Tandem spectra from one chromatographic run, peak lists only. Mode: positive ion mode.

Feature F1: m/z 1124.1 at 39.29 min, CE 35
880.2	100
946.4	83
992.1	62
1078.1	74
1079.4	77

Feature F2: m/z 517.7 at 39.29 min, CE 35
260.9	21
418.5	30
431.0	40
438.7	28
454.3	100
456.4	45
470.7	27
471.9	24
473.9	56
477.0	18
499.1	22
500.1	74
509.6	18
517.8	23

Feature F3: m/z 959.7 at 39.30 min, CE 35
635.7	24
818.9	100
940.9	37

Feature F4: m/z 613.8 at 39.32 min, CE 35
282.2	28
298.2	100
492.3	39
499.3	46
523.0	56
528.2	22
568.7	25
570.9	43
575.6	23
595.7	26
596.7	70
599.5	33

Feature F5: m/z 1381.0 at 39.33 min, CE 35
517.4	100

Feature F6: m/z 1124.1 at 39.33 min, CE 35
333.5	100
717.4	23
744.6	51
779.2	52
803.3	46

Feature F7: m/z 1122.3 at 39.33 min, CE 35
543.8	14
666.4	11
671.6	14
679.1	9
766.4	12
779.1	14
791.3	15
858.2	10
890.0	59
895.0	9
970.1	9
990.0	44
991.0	28
1122.2	100

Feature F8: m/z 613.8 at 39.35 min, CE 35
416.2	69
514.9	45
590.9	23
595.0	100

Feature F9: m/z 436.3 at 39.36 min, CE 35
356.4	3
391.0	100
394.9	4

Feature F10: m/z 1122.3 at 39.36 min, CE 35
555.0	3
666.2	7
678.2	4
778.3	9
790.1	2
878.2	11
890.1	7
990.1	100
991.4	31
1122.2	39

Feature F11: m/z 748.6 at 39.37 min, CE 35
620.1	13
628.3	50
629.2	46
635.8	75
685.8	82
686.5	22
702.5	68
703.1	26
730.0	100
731.1	35

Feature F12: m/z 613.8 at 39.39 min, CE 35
415.2	17
534.1	72
594.9	78
596.7	100

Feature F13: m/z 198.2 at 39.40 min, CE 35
69.2	37
82.9	40
92.9	42
95.1	57
97.0	100
107.1	95
110.9	53
113.9	74
121.1	35
124.3	21
125.0	27
152.1	34
157.0	24
180.1	52

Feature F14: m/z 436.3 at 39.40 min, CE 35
149.2	5
260.9	3
368.8	3
391.0	100
394.8	5
397.8	3
408.1	6
418.0	3
419.2	4
430.4	3

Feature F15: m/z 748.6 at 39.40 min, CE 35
592.5	100
712.0	11
731.1	65

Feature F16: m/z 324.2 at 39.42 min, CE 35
212.0	3
268.1	100

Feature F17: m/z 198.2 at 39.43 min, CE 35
69.0	32
71.8	25
80.9	34
82.9	63
92.9	24
97.0	100
107.0	43
114.1	30
120.9	40
122.8	25
128.0	45
135.0	38
139.2	29
179.9	65

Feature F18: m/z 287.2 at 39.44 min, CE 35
155.0	65
175.3	25
199.2	100
245.9	49
253.1	43
269.0	78
270.4	23

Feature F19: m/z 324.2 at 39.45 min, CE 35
212.0	7
268.2	100

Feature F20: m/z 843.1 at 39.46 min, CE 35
263.5	76
807.2	100

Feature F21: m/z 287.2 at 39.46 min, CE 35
175.3	69
184.9	100
213.3	85
231.0	41
241.2	34
245.1	38
251.0	56

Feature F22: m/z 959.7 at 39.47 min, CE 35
790.8	67
819.8	100
891.1	36

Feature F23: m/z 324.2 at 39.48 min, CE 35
212.1	2
268.1	100

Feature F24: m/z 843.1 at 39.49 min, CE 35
610.5	13
789.0	100
807.4	30
808.9	13
813.2	41

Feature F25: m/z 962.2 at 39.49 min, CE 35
747.1	76
915.8	100

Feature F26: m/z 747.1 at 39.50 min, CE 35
540.9	24
600.6	13
633.1	33
649.0	31
649.6	63
718.0	31
719.7	100

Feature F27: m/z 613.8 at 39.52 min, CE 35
417.3	50
447.8	50
464.3	24
524.6	100
558.7	17
566.6	16
596.1	72

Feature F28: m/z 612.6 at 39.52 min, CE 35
165.4	31
362.3	100
571.6	33
594.8	46

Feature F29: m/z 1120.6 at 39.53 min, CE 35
441.7	52
990.1	100
1093.3	29

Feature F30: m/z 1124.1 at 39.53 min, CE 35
600.6	32
1093.3	66
1096.7	37
1124.1	100

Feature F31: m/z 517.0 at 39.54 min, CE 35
221.0	16
266.3	9
292.0	5
470.6	5
471.3	16
475.5	25
480.1	9
498.2	16
499.3	100
504.9	22
507.9	28
517.0	16

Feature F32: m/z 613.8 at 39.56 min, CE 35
241.1	13
358.0	100
447.1	15
503.7	20
542.1	29
558.7	29
571.5	8
585.7	17
597.1	57

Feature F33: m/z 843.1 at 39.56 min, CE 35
298.2	42
345.5	49
757.9	31
814.9	76
824.9	100

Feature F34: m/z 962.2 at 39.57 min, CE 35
423.9	100
815.1	82

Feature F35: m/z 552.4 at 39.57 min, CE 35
180.0	40
314.2	95
385.1	27
412.7	23
471.3	40
476.3	84
480.5	16
506.2	23
509.5	27
510.6	100
529.7	58
534.0	37

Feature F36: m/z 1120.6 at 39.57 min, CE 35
477.6	41
726.4	100
739.1	45

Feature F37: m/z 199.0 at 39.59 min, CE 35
80.9	12
83.0	27
84.1	10
97.0	100
107.0	32
110.8	37
134.9	12
152.9	12
155.2	15
156.1	20
157.9	95
163.0	21
180.9	41
190.2	17

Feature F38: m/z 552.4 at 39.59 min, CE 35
202.5	8
227.2	11
314.9	13
504.2	58
506.1	41
507.6	36
511.1	25
534.1	15
534.9	100

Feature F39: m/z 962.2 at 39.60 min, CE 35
916.0	58
952.8	100

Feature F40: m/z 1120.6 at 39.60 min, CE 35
990.1	100

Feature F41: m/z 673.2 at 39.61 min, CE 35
395.0	27
407.4	75
458.6	54
600.6	12
633.7	27
636.9	26
654.7	100
655.8	43

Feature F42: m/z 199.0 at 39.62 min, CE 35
68.9	17
83.0	31
85.8	12
94.3	16
95.1	19
96.9	77
98.2	11
106.8	11
111.0	22
127.9	11
129.1	11
157.9	100
163.2	21
181.1	37

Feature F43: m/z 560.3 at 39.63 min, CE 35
233.9	78
345.3	57
439.4	35
495.7	94
542.5	100

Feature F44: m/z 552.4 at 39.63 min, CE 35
223.2	11
277.2	32
456.0	57
475.9	20
494.0	64
517.1	35
533.9	100

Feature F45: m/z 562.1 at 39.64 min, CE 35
323.2	26
468.8	100
518.2	16

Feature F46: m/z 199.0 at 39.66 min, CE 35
67.0	11
81.1	32
83.0	28
96.9	31
99.8	9
106.8	29
108.1	8
110.9	23
121.3	21
123.3	19
153.1	25
158.0	100
181.1	17
190.5	10

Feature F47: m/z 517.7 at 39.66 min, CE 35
442.0	16
452.0	28
474.0	42
480.9	33
495.2	23
497.8	30
499.1	100
500.3	60

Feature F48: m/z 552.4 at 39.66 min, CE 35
263.1	19
317.9	23
476.3	54
491.9	20
516.2	16
533.6	43
534.3	42
535.2	100
550.7	41

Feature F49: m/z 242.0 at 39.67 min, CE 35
109.2	6
111.1	9
134.7	5
178.0	8
178.9	8
200.7	100
218.8	16
221.3	6
222.0	16
222.8	21
224.2	59

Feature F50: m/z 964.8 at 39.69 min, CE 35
498.8	48
544.4	89
928.0	100

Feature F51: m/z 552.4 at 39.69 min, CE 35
368.1	100
492.8	19
506.2	36
508.9	55
515.7	49
523.0	31
524.9	23
533.9	25
534.9	95

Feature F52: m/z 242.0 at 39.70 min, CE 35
124.0	7
178.2	5
185.8	2
195.5	2
196.8	2
200.3	5
200.9	100
206.4	6
209.1	4
214.4	3
224.5	6
225.3	19
232.4	6

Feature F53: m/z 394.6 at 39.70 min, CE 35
199.1	87
212.0	25
254.0	25
317.6	34
331.1	16
339.1	10
349.3	45
376.1	100
394.8	51

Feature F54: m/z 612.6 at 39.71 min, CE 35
268.1	86
331.9	30
358.0	24
406.2	34
498.2	28
537.2	66
566.0	20
594.6	100

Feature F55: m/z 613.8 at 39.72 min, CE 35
238.0	20
264.2	16
370.6	23
481.4	8
492.0	93
499.3	56
535.1	46
567.0	22
569.3	17
595.0	100
596.8	9
605.3	45

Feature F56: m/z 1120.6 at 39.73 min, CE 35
546.4	77
656.4	100

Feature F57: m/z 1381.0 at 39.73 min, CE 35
775.4	55
1032.4	100

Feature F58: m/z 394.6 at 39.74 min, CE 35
170.0	52
185.1	76
195.9	16
248.1	13
251.1	12
312.6	23
319.1	68
331.3	42
341.0	27
349.2	100
361.1	27
367.9	12
376.4	35
377.3	65

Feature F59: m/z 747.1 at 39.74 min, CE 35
414.3	48
600.3	38
613.4	65
648.0	89
728.9	34
729.7	100
746.9	32

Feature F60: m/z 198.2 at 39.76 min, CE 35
72.0	20
83.0	32
92.9	25
95.0	31
97.0	100
100.0	19
107.0	36
110.9	29
113.9	24
121.2	21
124.7	22
135.0	22
156.8	34
180.0	19

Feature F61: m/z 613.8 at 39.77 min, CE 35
452.4	86
567.4	59
583.7	54
596.3	100

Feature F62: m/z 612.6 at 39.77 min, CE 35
314.9	30
429.5	17
446.0	18
465.0	14
482.8	44
489.1	13
536.0	28
565.9	15
568.6	46
569.4	100
570.6	14
595.1	31

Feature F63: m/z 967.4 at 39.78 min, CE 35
785.7	29
949.7	41
967.7	100

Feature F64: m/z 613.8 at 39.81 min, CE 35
183.1	23
549.2	53
555.3	18
576.1	13
577.8	34
594.8	100
595.9	100
608.1	81

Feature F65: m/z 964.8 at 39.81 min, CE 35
917.0	100

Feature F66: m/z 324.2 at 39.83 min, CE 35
268.2	100

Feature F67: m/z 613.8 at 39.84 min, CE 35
427.4	100
596.2	28

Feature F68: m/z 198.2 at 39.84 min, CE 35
67.0	16
72.2	30
81.1	93
82.9	51
93.0	16
96.8	91
100.0	27
106.9	61
110.9	37
114.0	38
121.1	100
125.0	13
128.0	28
156.5	31

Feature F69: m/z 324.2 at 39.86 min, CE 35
268.1	100

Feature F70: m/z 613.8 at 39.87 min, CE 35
567.3	100
595.1	97

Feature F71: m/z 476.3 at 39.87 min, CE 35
264.9	2
415.2	4
458.1	8
459.3	100

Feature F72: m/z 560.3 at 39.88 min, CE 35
363.9	23
379.9	19
403.4	18
498.8	17
506.9	15
518.1	20
518.9	16
520.0	24
525.8	24
541.3	22
541.9	100
545.6	21
549.6	50
560.2	16

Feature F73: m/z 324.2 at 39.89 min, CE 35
212.3	4
268.1	100

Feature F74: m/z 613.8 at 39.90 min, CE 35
427.4	42
552.6	22
569.6	43
572.9	35
592.8	26
593.7	11
595.5	25
613.7	100

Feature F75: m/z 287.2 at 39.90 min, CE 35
147.1	6
167.4	4
169.1	4
180.8	6
193.1	9
198.9	7
236.9	8
242.0	5
246.0	17
264.1	4
269.3	100
270.4	16

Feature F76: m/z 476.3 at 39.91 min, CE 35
284.3	2
316.9	2
353.1	5
459.2	100

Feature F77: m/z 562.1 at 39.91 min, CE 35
474.4	100

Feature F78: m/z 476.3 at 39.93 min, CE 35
211.3	6
432.2	2
459.3	100

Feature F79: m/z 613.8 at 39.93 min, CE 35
363.4	95
480.8	46
505.2	49
511.6	14
544.9	31
551.2	34
564.8	100
595.2	41
596.3	22
604.0	14
604.9	59

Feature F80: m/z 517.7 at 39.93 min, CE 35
471.4	13
499.2	100

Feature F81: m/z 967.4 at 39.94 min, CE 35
267.2	57
785.5	15
931.5	100

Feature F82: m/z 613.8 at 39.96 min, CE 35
419.2	70
464.5	100

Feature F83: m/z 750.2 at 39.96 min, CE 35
654.7	100
662.8	92
687.2	95

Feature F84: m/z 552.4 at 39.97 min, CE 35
498.5	100
506.4	14
507.6	7
535.4	18

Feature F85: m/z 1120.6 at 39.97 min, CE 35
682.1	6
735.3	13
852.5	17
878.3	15
1088.2	100

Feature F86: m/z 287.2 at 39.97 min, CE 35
132.8	19
172.8	41
199.0	100
214.9	16
224.8	73
227.5	27
229.3	96
255.2	21
259.6	22
269.4	82

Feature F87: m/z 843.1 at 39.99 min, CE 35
392.3	87
798.6	54
824.8	16
842.7	100

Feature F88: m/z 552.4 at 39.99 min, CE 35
296.9	24
323.4	22
370.8	51
497.2	100
530.5	84
534.1	69
534.8	20
552.6	13

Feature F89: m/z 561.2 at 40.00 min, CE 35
229.9	82
447.2	100
548.1	47
551.9	100

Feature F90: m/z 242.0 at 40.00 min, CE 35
86.0	9
101.6	32
199.7	12
201.0	26
205.3	10
218.5	100

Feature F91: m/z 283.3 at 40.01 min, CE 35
96.9	6
108.9	12
133.0	12
149.2	12
165.1	6
169.1	11
177.1	11
179.2	7
195.0	7
236.8	8
241.8	25
247.3	35
265.2	100
274.1	8

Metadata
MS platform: LTQ-FT (Thermo Fisher Scientific)
Run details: blank injection
Project: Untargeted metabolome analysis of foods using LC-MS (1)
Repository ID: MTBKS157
